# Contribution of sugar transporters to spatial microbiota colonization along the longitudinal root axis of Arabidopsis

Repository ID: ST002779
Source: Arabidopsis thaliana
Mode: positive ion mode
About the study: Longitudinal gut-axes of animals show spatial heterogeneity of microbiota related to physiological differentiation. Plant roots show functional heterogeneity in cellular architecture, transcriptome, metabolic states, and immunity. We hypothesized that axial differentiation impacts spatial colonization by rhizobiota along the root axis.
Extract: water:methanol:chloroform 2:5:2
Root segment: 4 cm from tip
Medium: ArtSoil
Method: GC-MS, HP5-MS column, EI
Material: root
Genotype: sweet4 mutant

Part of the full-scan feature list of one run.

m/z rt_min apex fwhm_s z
247.1 21.12 6.6e3 1 1
83.1 21.12 6.3e3 2 -
145.0 21.12 6.1e3 2 -
357.3 21.12 5.8e3 2 1
98.1 21.12 4.7e3 2 -
95.0 21.12 4.5e3 2 -
132.0 21.12 4.4e3 2 -
143.0 21.12 4.1e3 2 -
81.0 21.12 4.1e3 2 -
139.1 21.12 3.9e3 2 -
159.0 21.12 3.9e3 2 1
156.0 21.12 3.4e3 2 -
113.0 21.12 3.1e3 2 -
84.1 21.12 3.1e3 2 -
229.1 21.12 3.0e3 1 -
109.1 21.12 3.0e3 2 -
157.0 21.12 2.8e3 2 -
82.0 21.12 2.8e3 2 -
123.1 21.12 2.7e3 2 -
172.0 21.12 2.4e3 2 -
173.0 21.12 2.3e3 2 -
497.4 21.12 2.1e3 2 1
154.0 21.12 2.0e3 2 -
288.1 21.12 1.9e3 1 1
170.0 21.12 1.9e3 2 -
137.0 21.12 1.8e3 2 -
341.2 21.12 8.7e3 2 1
129.0 21.12 8.4e3 2 -
111.1 21.12 7.4e3 2 -
213.1 21.12 6.7e3 1 1
85.1 21.12 5.0e3 2 -
70.1 21.12 3.8e3 2 -
112.1 21.12 3.6e3 2 -
246.1 21.12 2.6e3 1 -
325.2 21.12 2.4e3 2 1
266.2 21.12 2.2e3 2 -
231.1 21.12 2.1e3 2 -
185.1 21.12 2.0e3 2 1
171.0 21.12 2.0e3 2 -
228.1 21.12 1.9e3 2 -
356.2 21.12 1.8e3 2 -
361.1 21.15 2.6e3 3 1
231.1 21.19 4.0e3 2 -
257.0 21.19 1.8e3 3 -
357.3 21.19 1.0e4 2 1
247.1 21.19 8.2e3 2 1
83.0 21.19 7.8e3 3 -
97.1 21.19 7.8e3 3 -
159.0 21.19 7.4e3 2 1
145.1 21.19 7.3e3 2 -
98.1 21.19 6.8e3 3 -
143.0 21.19 5.5e3 2 1
113.1 21.19 4.7e3 3 -
139.1 21.19 4.3e3 3 -
229.1 21.19 4.2e3 3 -
84.0 21.19 4.0e3 3 -
157.0 21.19 3.9e3 3 -
91.0 21.19 3.8e3 3 -
82.0 21.19 3.7e3 3 -
228.1 21.19 3.6e3 2 -
215.1 21.19 3.5e3 3 1
67.0 21.19 3.2e3 3 -
123.0 21.19 3.2e3 3 -
170.1 21.19 3.0e3 2 -
171.0 21.19 2.7e3 3 -
125.0 21.19 2.5e3 3 -
116.0 21.19 1.9e3 4 -
201.1 21.20 1.5e4 3 1
341.2 21.20 1.4e4 3 1
117.0 21.20 9.5e3 3 1
129.0 21.20 9.0e3 3 -
71.1 21.20 7.9e3 3 -
213.1 21.20 7.5e3 2 1
169.1 21.20 4.9e3 3 -
70.1 21.20 4.8e3 3 -
246.1 21.20 4.7e3 2 -
109.1 21.20 4.3e3 3 -
173.1 21.20 4.2e3 3 -
81.0 21.20 4.2e3 3 -
172.1 21.20 3.8e3 2 -
325.2 21.20 3.1e3 3 1
266.2 21.20 2.7e3 3 -
154.0 21.20 2.5e3 3 -
137.1 21.20 2.5e3 3 -
356.2 21.20 1.8e3 3 -
138.0 21.20 1.8e3 3 -
85.1 21.20 6.4e3 3 -
95.1 21.20 5.4e3 3 -
497.4 21.20 3.5e3 2 1
132.0 21.20 5.5e3 3 -
99.1 21.20 3.7e3 3 -
130.0 21.20 2.4e3 4 -
315.0 21.20 2.2e3 3 -
155.0 21.20 2.0e3 3 -
112.1 21.21 4.8e3 3 -
72.1 21.21 2.0e3 4 -
111.1 21.21 1.0e4 3 -
324.2 21.21 3.4e3 1 -
110.0 21.21 1.9e3 3 -
141.1 21.21 1.7e3 4 -
185.1 21.22 8.9e3 2 1
156.0 21.22 4.8e3 3 -
414.3 21.22 3.4e3 2 1
395.3 21.22 3.0e3 2 1
411.4 21.31 3.7e3 2 1
332.1 21.34 2.4e3 2 -
361.1 21.35 2.5e3 6 -
204.1 21.40 8.0e3 2 -
239.0 21.41 2.9e3 2 -
257.2 21.43 2.3e3 2 -
265.0 21.47 7.1e3 2 1
205.0 21.47 5.7e3 2 -
403.0 21.47 4.5e3 2 1
339.0 21.47 4.0e3 2 -
145.0 21.47 3.7e3 2 -
417.0 21.47 3.2e3 2 1
206.1 21.47 3.0e3 2 -
461.0 21.47 2.7e3 2 -
413.0 21.47 2.3e3 2 1
250.9 21.47 2.0e3 3 -
459.0 21.47 1.9e3 2 -
369.1 21.47 1.6e4 2 1
267.0 21.47 1.3e4 2 1
327.0 21.47 1.0e4 2 1
415.1 21.47 9.5e3 2 1
401.0 21.47 9.4e3 2 1
505.2 21.47 9.1e3 2 1
325.0 21.47 6.0e3 2 1
279.1 21.47 4.6e3 2 -
399.0 21.47 4.2e3 2 -
329.0 21.47 3.2e3 3 1
475.0 21.47 2.9e3 2 1
489.0 21.47 2.8e3 2 1
577.2 21.47 2.5e3 2 1
248.9 21.47 2.5e3 4 -
400.0 21.47 2.0e3 2 -
535.0 21.47 1.8e3 2 1
280.1 21.47 2.7e3 2 -
411.4 21.50 6.7e3 2 1
346.0 21.59 1.7e3 9 -
205.1 21.61 6.3e3 3 -
206.1 21.61 3.3e3 2 -
137.0 21.61 2.4e3 2 -
239.0 21.61 2.1e3 2 -
357.1 21.61 1.7e3 2 -
157.0 21.62 1.9e3 4 -
136.0 21.62 1.8e3 3 -
135.0 21.62 8.5e3 2 -
169.0 21.62 2.5e3 3 -
391.0 21.62 1.8e3 1 1
197.0 21.62 1.2e4 2 1
103.0 21.62 6.5e3 3 -
319.1 21.62 4.4e3 2 -
259.0 21.62 4.1e3 2 1
219.0 21.62 4.1e3 2 -
230.0 21.62 3.4e3 2 -
231.0 21.62 2.6e3 3 -
189.0 21.62 2.3e3 3 -
271.1 21.62 2.3e3 2 1
320.1 21.62 2.2e3 2 1
130.0 21.62 2.1e3 3 -
203.0 21.62 2.0e3 2 -
216.0 21.62 1.8e3 2 -
129.0 21.63 1.1e4 2 -
218.1 21.63 8.7e3 2 -
318.1 21.63 7.6e3 2 -
305.1 21.63 5.6e3 2 -
433.2 21.63 5.6e3 2 -
289.1 21.63 5.1e3 2 1
293.1 21.63 2.9e3 2 -
434.2 21.63 2.8e3 2 -
233.1 21.63 2.7e3 2 -
243.0 21.63 2.4e3 2 -
143.0 21.63 2.3e3 3 -
291.0 21.63 2.0e3 2 1
306.1 21.63 2.0e3 2 -
155.0 21.63 1.8e3 3 -
541.1 21.63 1.8e3 2 -
145.0 21.77 1.9e3 2 -
132.0 21.78 3.1e3 2 -
453.4 21.78 1.9e3 2 1
229.1 21.94 5.0e3 1 -
203.0 21.94 3.3e3 2 -
143.0 21.94 2.9e3 2 -
101.0 21.94 2.3e3 5 -
259.0 21.94 2.0e3 2 -
257.0 21.94 1.9e3 5 -
129.0 21.95 1.6e4 2 -
169.1 21.95 1.5e4 2 1
103.0 21.95 1.4e4 2 -
243.1 21.95 1.4e4 2 1
271.1 21.95 1.3e4 2 1
309.1 21.95 6.4e3 2 1
232.1 21.95 4.5e3 2 -
157.0 21.95 3.9e3 2 -
293.1 21.95 3.8e3 2 -
130.0 21.95 3.2e3 2 -
155.0 21.95 2.9e3 2 -
89.0 21.95 2.6e3 4 -
332.1 21.95 2.4e3 2 -
